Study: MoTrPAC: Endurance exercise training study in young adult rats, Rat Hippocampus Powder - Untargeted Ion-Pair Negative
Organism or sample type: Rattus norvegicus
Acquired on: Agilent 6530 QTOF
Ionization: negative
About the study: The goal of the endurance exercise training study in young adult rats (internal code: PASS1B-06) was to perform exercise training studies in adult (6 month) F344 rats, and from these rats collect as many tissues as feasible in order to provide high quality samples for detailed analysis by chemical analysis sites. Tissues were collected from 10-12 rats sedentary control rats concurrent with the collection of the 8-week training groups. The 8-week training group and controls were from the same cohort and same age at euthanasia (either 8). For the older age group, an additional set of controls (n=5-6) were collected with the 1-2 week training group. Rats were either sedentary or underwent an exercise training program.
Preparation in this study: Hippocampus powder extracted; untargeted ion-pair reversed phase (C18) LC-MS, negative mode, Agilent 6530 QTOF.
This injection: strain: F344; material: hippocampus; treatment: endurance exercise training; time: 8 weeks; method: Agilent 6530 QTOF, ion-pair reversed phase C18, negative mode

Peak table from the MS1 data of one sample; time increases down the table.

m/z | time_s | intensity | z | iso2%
1111.045 | 841 | 1.7e3 | - | -
1117.052 | 841 | 1.6e3 | - | -
479.264 | 841 | 1.5e3 | - | -
959.039 | 841 | 1.2e3 | - | -
496.312 | 842 | 1.7e3 | - | -
1011.045 | 842 | 1.3e3 | - | -
911.010 | 842 | 1.2e3 | - | -
402.297 | 842 | 1.2e3 | - | -
1040.055 | 842 | 1.1e3 | - | -
1192.058 | 842 | 1.1e3 | - | -
1037.054 | 842 | 1.1e3 | - | -
1165.054 | 843 | 1.7e3 | - | -
1079.043 | 843 | 1.6e3 | - | -
1049.047 | 843 | 1.6e3 | - | -
1190.068 | 843 | 1.3e3 | - | -
1193.061 | 843 | 1.3e3 | - | -
546.264 | 843 | 1.2e3 | - | -
985.024 | 843 | 1.2e3 | - | -
979.051 | 843 | 1.1e3 | - | -
1101.046 | 844 | 1.8e3 | - | -
1105.052 | 844 | 1.8e3 | - | -
1057.048 | 844 | 1.5e3 | - | -
1108.063 | 844 | 1.4e3 | - | -
1048.052 | 844 | 1.4e3 | - | -
1013.044 | 844 | 1.3e3 | - | -
955.050 | 844 | 1.3e3 | 1 | -
1084.076 | 844 | 1.3e3 | - | -
975.044 | 844 | 1.0e3 | - | -
1022.055 | 844 | 9.9e2 | - | -
1081.718 | 845 | 4.5e3 | - | -
571.853 | 845 | 3.2e3 | - | -
1071.050 | 845 | 1.6e3 | - | -
1083.049 | 845 | 1.5e3 | - | -
513.992 | 845 | 1.3e3 | - | -
1031.057 | 845 | 1.2e3 | - | -
1009.040 | 845 | 1.2e3 | - | -
407.265 | 845 | 1.1e3 | - | -
1046.073 | 845 | 1.1e3 | - | -
741.809 | 846 | 4.6e3 | - | -
1147.052 | 846 | 2.1e3 | - | -
1177.055 | 846 | 1.8e3 | - | -
1097.044 | 846 | 1.8e3 | - | -
1179.055 | 846 | 1.7e3 | - | -
1039.042 | 846 | 1.6e3 | - | -
1062.060 | 846 | 1.6e3 | - | -
1183.058 | 846 | 1.6e3 | - | -
1041.041 | 846 | 1.5e3 | - | -
1089.047 | 846 | 1.4e3 | - | -
1120.070 | 846 | 1.4e3 | - | -
542.317 | 846 | 1.3e3 | - | -
1025.046 | 846 | 1.2e3 | - | -
977.026 | 846 | 1.2e3 | - | -
1015.035 | 846 | 1.1e3 | - | -
957.031 | 846 | 1.1e3 | - | -
1029.042 | 846 | 1.1e3 | - | -
912.053 | 846 | 1.1e3 | - | -
389.309 | 847 | 3.0e3 | 1 | -
1119.052 | 847 | 2.1e3 | - | -
1187.058 | 847 | 2.0e3 | 1 | -
1195.057 | 847 | 1.9e3 | - | -
1085.051 | 847 | 1.8e3 | 1 | 91
1099.044 | 847 | 1.7e3 | - | -
1127.061 | 847 | 1.7e3 | - | -
1063.047 | 847 | 1.6e3 | - | -
1145.061 | 847 | 1.6e3 | - | -
999.040 | 847 | 1.5e3 | - | -
1186.068 | 847 | 1.5e3 | - | -
1056.067 | 847 | 1.4e3 | - | -
1005.045 | 847 | 1.2e3 | 1 | -
998.051 | 847 | 1.1e3 | - | -
986.049 | 847 | 1.1e3 | - | -
783.058 | 848 | 1.0e3 | - | -
927.021 | 848 | 1.0e3 | - | -
1166.695 | 849 | 3.9e3 | - | -
1169.055 | 849 | 1.9e3 | - | -
1163.059 | 849 | 1.9e3 | - | -
1193.054 | 849 | 1.8e3 | - | -
1161.056 | 849 | 1.8e3 | - | -
1107.050 | 849 | 1.8e3 | - | -
1109.052 | 849 | 1.7e3 | - | -
1121.059 | 849 | 1.7e3 | - | -
1092.060 | 849 | 1.7e3 | - | -
985.012 | 849 | 1.6e3 | - | -
1094.059 | 849 | 1.6e3 | - | -
1076.059 | 849 | 1.3e3 | - | -
1158.071 | 849 | 1.3e3 | - | -
969.037 | 849 | 1.3e3 | - | -
1176.066 | 849 | 1.2e3 | - | -
972.055 | 849 | 1.2e3 | - | -
991.039 | 849 | 1.2e3 | - | -
1001.039 | 849 | 1.1e3 | 1 | -
1193.019 | 850 | 2.1e3 | - | -
1139.013 | 850 | 2.0e3 | - | -
1171.010 | 850 | 1.9e3 | - | -
467.287 | 851 | 3.6e3 | - | -
572.312 | 851 | 3.4e3 | 1 | -
484.278 | 851 | 2.5e3 | - | -
391.289 | 851 | 2.3e3 | - | -
1040.043 | 851 | 2.3e3 | - | -
1123.029 | 851 | 2.2e3 | - | -
1159.057 | 851 | 2.0e3 | - | -
1073.046 | 851 | 2.0e3 | - | -
1189.059 | 851 | 1.9e3 | - | -
1135.054 | 851 | 1.9e3 | - | -
1139.047 | 851 | 1.9e3 | - | -
1141.049 | 851 | 1.9e3 | - | -
1197.058 | 851 | 1.8e3 | - | -
1131.058 | 851 | 1.8e3 | - | -
1095.052 | 851 | 1.8e3 | 1 | -
1061.046 | 851 | 1.8e3 | - | -
1151.048 | 851 | 1.8e3 | - | -
1153.056 | 851 | 1.7e3 | 1 | -
1113.056 | 851 | 1.7e3 | - | -
1150.069 | 851 | 1.6e3 | - | -
1081.049 | 851 | 1.6e3 | - | -
544.280 | 851 | 1.5e3 | - | -
1116.065 | 851 | 1.5e3 | - | -
1053.048 | 851 | 1.5e3 | - | -
1090.058 | 851 | 1.5e3 | - | -
494.296 | 851 | 1.4e3 | - | -
979.033 | 851 | 1.3e3 | - | -
1030.059 | 851 | 1.2e3 | - | -
997.034 | 851 | 1.2e3 | - | -
1027.039 | 851 | 1.2e3 | 1 | -
1015.043 | 851 | 1.2e3 | - | -
1058.056 | 851 | 1.2e3 | - | -
1044.056 | 851 | 1.1e3 | - | -
913.006 | 851 | 1.1e3 | - | -
974.060 | 851 | 1.0e3 | - | -
1166.658 | 852 | 4.1e3 | - | -
983.967 | 852 | 4.1e3 | - | -
391.276 | 852 | 2.4e3 | - | -
1187.012 | 852 | 2.1e3 | - | -
1189.016 | 852 | 1.9e3 | - | -
1065.007 | 852 | 1.8e3 | - | -
1107.018 | 852 | 1.7e3 | 1 | -
1073.008 | 852 | 1.6e3 | - | -
1044.014 | 852 | 1.6e3 | - | -
1091.014 | 852 | 1.5e3 | - | -
1053.005 | 852 | 1.5e3 | - | -
1001.018 | 852 | 1.3e3 | - | -
992.021 | 852 | 1.3e3 | - | -
1110.062 | 853 | 1.7e3 | - | -
1024.046 | 853 | 1.6e3 | - | -
946.038 | 853 | 1.3e3 | - | -
741.787 | 854 | 4.4e3 | - | -
911.738 | 854 | 4.0e3 | - | -
467.272 | 854 | 3.7e3 | - | -
1159.017 | 854 | 2.2e3 | - | -
1175.012 | 854 | 2.0e3 | - | -
1117.010 | 854 | 1.9e3 | - | -
1163.014 | 854 | 1.9e3 | - | -
1098.018 | 854 | 1.9e3 | 1 | -
1169.015 | 854 | 1.9e3 | - | -
1041.009 | 854 | 1.8e3 | - | -
1095.005 | 854 | 1.8e3 | - | -
1075.001 | 854 | 1.7e3 | - | -
1119.012 | 854 | 1.6e3 | - | -
1089.001 | 854 | 1.6e3 | - | -
1031.010 | 854 | 1.6e3 | - | -
1042.029 | 854 | 1.4e3 | - | -
1014.988 | 854 | 1.4e3 | - | -
1086.025 | 854 | 1.2e3 | - | -
976.999 | 854 | 1.2e3 | - | -
962.019 | 854 | 1.1e3 | - | -
739.373 | 855 | 2.5e3 | - | -
717.390 | 855 | 2.3e3 | - | -
1125.014 | 855 | 2.1e3 | - | -
1115.011 | 855 | 1.9e3 | - | -
1167.015 | 855 | 1.7e3 | - | -
1105.008 | 855 | 1.7e3 | - | -
1032.017 | 855 | 1.7e3 | - | -
640.381 | 855 | 1.6e3 | - | -
1047.011 | 855 | 1.6e3 | - | -
516.238 | 855 | 1.5e3 | - | -
316.910 | 855 | 1.4e3 | - | -
824.345 | 855 | 1.4e3 | - | -
1008.027 | 855 | 1.4e3 | - | -
387.013 | 855 | 1.4e3 | - | -
1037.009 | 855 | 1.4e3 | - | -
979.000 | 855 | 1.3e3 | - | -
546.249 | 855 | 1.3e3 | - | -
1010.011 | 855 | 1.3e3 | - | -
975.006 | 855 | 1.1e3 | - | -
415.340 | 855 | 1.1e3 | - | -
953.013 | 856 | 2.5e3 | - | -
468.272 | 856 | 2.5e3 | - | -
598.326 | 856 | 2.5e3 | - | -
1151.016 | 856 | 2.2e3 | - | -
1155.012 | 856 | 2.1e3 | - | -
1118.029 | 856 | 1.9e3 | - | -
603.349 | 856 | 1.9e3 | - | -
1190.025 | 856 | 1.9e3 | - | -
1070.017 | 856 | 1.9e3 | - | -
1144.021 | 856 | 1.8e3 | - | -
1172.027 | 856 | 1.8e3 | - | -
1122.024 | 856 | 1.8e3 | - | -
1160.999 | 856 | 1.7e3 | - | -
1006.013 | 856 | 1.6e3 | - | -
1002.999 | 856 | 1.4e3 | - | -
